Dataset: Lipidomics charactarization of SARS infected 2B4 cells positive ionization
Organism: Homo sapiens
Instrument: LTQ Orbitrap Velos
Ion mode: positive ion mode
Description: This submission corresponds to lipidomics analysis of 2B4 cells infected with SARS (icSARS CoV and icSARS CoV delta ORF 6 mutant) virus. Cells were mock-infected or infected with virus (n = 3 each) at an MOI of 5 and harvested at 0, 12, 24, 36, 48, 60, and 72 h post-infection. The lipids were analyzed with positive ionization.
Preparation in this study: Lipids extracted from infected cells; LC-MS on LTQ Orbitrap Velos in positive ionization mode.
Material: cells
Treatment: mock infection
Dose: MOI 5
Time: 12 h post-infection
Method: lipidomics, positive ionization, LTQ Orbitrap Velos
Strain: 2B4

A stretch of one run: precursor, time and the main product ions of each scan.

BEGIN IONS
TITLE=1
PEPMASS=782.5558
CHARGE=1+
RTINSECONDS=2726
183.9922 95
496.4057 2
526.2969 1
577.5188 1
599.4915 18
627.5152 3
641.5578 6
722.5812 2
723.4877 100
724.4364 2
END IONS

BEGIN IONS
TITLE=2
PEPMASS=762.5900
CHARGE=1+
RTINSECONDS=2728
184.0248 100
185.0196 30
186.0444 11
378.2603 9
385.2804 3
744.6150 1
END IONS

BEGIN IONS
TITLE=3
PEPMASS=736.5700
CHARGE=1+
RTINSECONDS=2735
184.0089 100
184.9836 31
185.9981 14
359.2471 1
376.1829 1
378.2408 3
498.3401 1
693.5718 2
718.4932 2
END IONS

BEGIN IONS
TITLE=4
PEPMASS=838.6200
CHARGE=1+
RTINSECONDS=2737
184.0186 100
185.0057 21
186.0205 6
262.0045 2
525.4611 1
526.4813 1
553.4099 1
627.5790 1
652.6135 2
653.5876 70
654.5537 1
749.6646 1
820.4817 2
821.5856 1
END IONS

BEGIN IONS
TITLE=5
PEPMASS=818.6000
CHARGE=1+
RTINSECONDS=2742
184.0458 100
508.4355 2
550.3564 12
552.4296 2
619.6211 1
633.5964 14
676.6219 1
677.5912 27
758.5682 5
759.5469 11
760.5779 1
800.5330 1
END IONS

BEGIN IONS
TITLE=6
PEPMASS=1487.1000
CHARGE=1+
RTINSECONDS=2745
692.7355 32
693.6776 30
703.6243 33
704.5377 24
718.6375 78
719.6222 66
768.6981 100
769.6717 59
770.7296 33
771.6326 25
782.5945 48
783.7252 57
786.7112 26
794.7239 51
795.7578 30
796.6180 26
800.6429 23
884.7904 62
910.7776 45
965.6401 30
978.6969 21
1428.3048 54
END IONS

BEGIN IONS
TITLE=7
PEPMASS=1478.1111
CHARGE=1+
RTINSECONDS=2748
692.6315 9
706.6393 4
716.5770 3
717.5911 8
718.5648 100
719.5072 4
732.6460 16
734.5804 11
744.6919 11
746.6292 6
758.7875 3
759.6635 3
760.6523 81
761.6340 6
762.7161 3
774.6609 13
786.5690 11
800.7476 5
884.6042 3
901.6737 3
943.7053 8
1419.1716 13
END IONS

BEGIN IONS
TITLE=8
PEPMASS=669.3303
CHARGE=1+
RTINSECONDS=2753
181.1696 1
277.2251 7
295.2693 85
295.9018 3
339.9951 29
544.6027 1
557.5186 2
613.4575 27
650.9065 4
652.2484 100
END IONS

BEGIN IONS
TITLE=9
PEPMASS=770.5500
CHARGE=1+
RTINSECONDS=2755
184.0423 13
627.5997 9
628.6345 14
629.5507 100
630.3423 5
END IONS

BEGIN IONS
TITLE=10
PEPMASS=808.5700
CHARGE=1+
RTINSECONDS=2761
183.9967 100
184.9517 3
496.3614 1
625.5164 14
652.5499 2
653.5483 7
667.6362 1
748.8334 3
749.5256 72
750.5955 1
764.5159 1
765.5050 1
END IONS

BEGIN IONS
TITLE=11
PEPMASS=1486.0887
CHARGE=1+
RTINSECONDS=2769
577.4810 30
627.9746 7
692.5588 7
702.5115 6
704.6683 9
716.7430 11
718.6949 62
720.6743 25
737.3396 11
744.7650 6
756.7932 9
767.6964 12
768.6562 100
769.7870 11
770.6498 9
782.6860 38
794.5946 26
795.8473 11
808.7126 7
810.8511 8
951.9170 10
1427.0638 10
END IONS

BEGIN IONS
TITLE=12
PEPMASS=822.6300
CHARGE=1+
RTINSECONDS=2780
184.0003 100
184.9286 6
186.0593 2
508.4387 3
637.5511 2
639.5369 6
640.5814 1
653.6514 1
680.6474 2
681.5838 13
763.5410 16
764.6213 2
804.3862 1
END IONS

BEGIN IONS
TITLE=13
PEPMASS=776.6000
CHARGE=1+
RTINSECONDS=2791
184.0037 100
184.9967 29
186.0135 11
364.1996 2
385.2552 6
387.2555 18
390.2563 47
391.2747 2
392.2655 16
413.2614 1
416.3478 1
418.2784 4
577.5662 1
591.5507 3
635.5511 4
733.4669 1
758.5794 10
END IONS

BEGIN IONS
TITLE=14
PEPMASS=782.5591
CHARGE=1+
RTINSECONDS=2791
184.0097 78
184.9816 1
341.3683 1
496.3821 1
526.3395 1
577.5653 1
599.5320 18
627.5504 63
628.6054 2
641.5491 5
723.4624 100
724.2747 3
782.5574 1
END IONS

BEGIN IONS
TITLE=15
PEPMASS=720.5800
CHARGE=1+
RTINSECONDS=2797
184.0337 100
185.0178 19
186.0148 8
280.2693 2
478.3270 1
479.3474 3
480.4426 3
482.4230 1
577.5479 1
578.5851 2
579.5644 13
END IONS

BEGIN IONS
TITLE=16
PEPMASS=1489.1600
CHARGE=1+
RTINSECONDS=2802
718.6135 8
719.6476 8
732.6812 1
744.6158 100
745.6169 98
746.5543 1
758.6195 16
759.6240 15
770.5615 8
771.7094 11
784.8100 1
785.7455 1
927.6521 7
928.7445 7
1430.1259 7
END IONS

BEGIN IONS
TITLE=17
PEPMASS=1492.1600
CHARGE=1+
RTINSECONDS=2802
706.6646 3
718.5975 91
731.9490 2
732.5833 38
734.5869 2
744.6309 39
745.6428 11
746.6094 18
747.6254 13
748.6014 40
758.5944 9
760.6158 35
761.5970 4
762.6159 6
774.6088 100
786.6742 4
788.6406 17
901.7244 6
931.7126 3
943.5541 3
957.6951 8
1433.0885 12
END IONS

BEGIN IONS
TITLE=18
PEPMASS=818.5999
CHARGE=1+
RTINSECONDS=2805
183.9953 100
508.4058 4
550.3557 15
633.5989 11
635.6821 2
676.5492 2
677.5973 9
758.6226 2
759.5731 22
760.6180 2
774.5184 2
775.5718 2
END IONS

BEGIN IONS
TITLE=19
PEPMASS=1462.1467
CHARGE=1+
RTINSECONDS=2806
478.3770 1
718.5846 100
719.2758 4
732.6797 13
744.6146 98
758.6315 13
829.7915 1
842.6219 1
901.7396 7
927.6907 6
1403.1855 5
END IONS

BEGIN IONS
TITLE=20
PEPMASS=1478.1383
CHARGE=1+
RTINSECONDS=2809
478.3947 2
718.5867 89
719.6002 2
720.6204 1
732.6052 14
733.5802 4
734.5931 24
744.6646 27
745.6102 3
746.6694 4
748.6849 3
758.6742 5
759.7498 2
760.6046 100
761.7374 1
774.6252 15
803.7708 1
884.6736 1
901.6708 4
917.7385 2
943.6748 8
1419.1427 8
END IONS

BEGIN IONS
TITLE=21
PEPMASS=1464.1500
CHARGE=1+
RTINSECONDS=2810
703.6454 2
718.5751 69
719.5857 66
720.6014 44
732.6182 10
733.6261 9
734.6159 8
744.6019 43
745.6287 80
746.5980 100
758.6490 6
759.6212 10
760.6393 16
761.5977 3
901.7312 4
902.6635 6
903.7335 3
927.6433 3
928.7472 5
929.6982 7
944.7262 3
1405.1464 14
END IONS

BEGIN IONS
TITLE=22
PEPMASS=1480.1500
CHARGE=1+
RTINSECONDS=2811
706.5792 9
718.6392 51
719.6121 80
720.6210 57
732.6089 16
733.6733 14
734.6107 28
735.5958 20
736.6176 11
744.6584 14
745.6241 20
746.7037 32
748.6140 9
760.6208 70
761.6210 100
762.6272 58
774.6409 16
775.6646 18
776.6317 9
944.6860 7
945.7125 6
1421.1528 15
END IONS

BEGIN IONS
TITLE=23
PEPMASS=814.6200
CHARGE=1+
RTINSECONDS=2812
184.0385 100
185.0271 24
186.0161 7
525.4500 2
629.5682 14
673.5960 2
755.5402 5
771.4690 2
END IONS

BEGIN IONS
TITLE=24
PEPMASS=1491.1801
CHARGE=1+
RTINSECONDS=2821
718.5698 4
719.6695 4
720.6980 4
730.5839 2
744.6372 58
745.6252 72
746.6418 100
747.6284 87
748.6364 2
758.6394 8
759.6657 14
760.7618 13
761.6741 11
770.6913 2
771.6229 3
772.6065 7
773.7067 3
927.6238 4
928.6871 6
929.7791 5
930.7999 8
1432.1504 9
END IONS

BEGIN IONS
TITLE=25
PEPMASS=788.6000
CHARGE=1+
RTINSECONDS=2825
183.9899 100
184.9878 26
185.9797 8
603.5314 12
647.5093 2
729.4329 2
745.4937 2
END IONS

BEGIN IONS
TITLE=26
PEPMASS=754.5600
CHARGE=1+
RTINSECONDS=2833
184.0260 2
266.2443 3
267.2401 3
268.3015 1
364.2634 75
365.2623 100
366.2623 49
389.2969 21
390.3083 47
391.2999 37
392.2917 3
513.3745 2
514.3352 1
571.5792 1
599.5355 1
612.5888 2
613.5834 28
695.4974 9
736.5690 34
737.4083 1
END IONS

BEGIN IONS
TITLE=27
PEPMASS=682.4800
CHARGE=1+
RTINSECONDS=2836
264.2397 82
266.2955 13
333.2638 6
342.3630 5
345.2818 22
364.2020 6
383.2567 5
483.2384 9
502.4643 100
503.4228 5
504.5655 15
520.5718 32
535.6693 7
536.6027 65
558.5284 66
577.6432 10
626.5222 20
646.6183 5
652.5099 8
664.5706 28
665.5575 41
673.5122 13
END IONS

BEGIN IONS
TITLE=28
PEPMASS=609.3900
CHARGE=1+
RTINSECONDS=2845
355.0563 13
496.2830 4
497.2638 8
551.4630 2
552.4033 23
553.3282 100
554.0621 4
END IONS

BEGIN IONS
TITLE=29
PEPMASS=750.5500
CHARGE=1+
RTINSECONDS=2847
183.9949 26
185.0146 11
186.0159 8
187.0291 2
266.2307 3
292.2750 1
359.2325 14
361.2403 17
364.2255 100
365.2142 5
366.2991 2
386.4551 1
387.2673 51
390.2683 79
392.2617 55
510.3530 1
609.5182 13
663.5394 1
707.5281 1
732.5482 35
END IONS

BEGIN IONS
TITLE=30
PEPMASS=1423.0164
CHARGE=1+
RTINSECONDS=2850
309.0480 7
480.4106 24
663.5973 20
677.6904 16
679.5340 11
692.7787 21
703.9272 30
704.7159 44
705.7101 59
716.6947 19
718.4863 88
719.7916 91
720.7655 59
732.3549 7
734.5673 45
744.6809 12
888.6227 23
901.8081 100
902.8584 38
903.8500 95
904.7966 12
1364.1294 20
END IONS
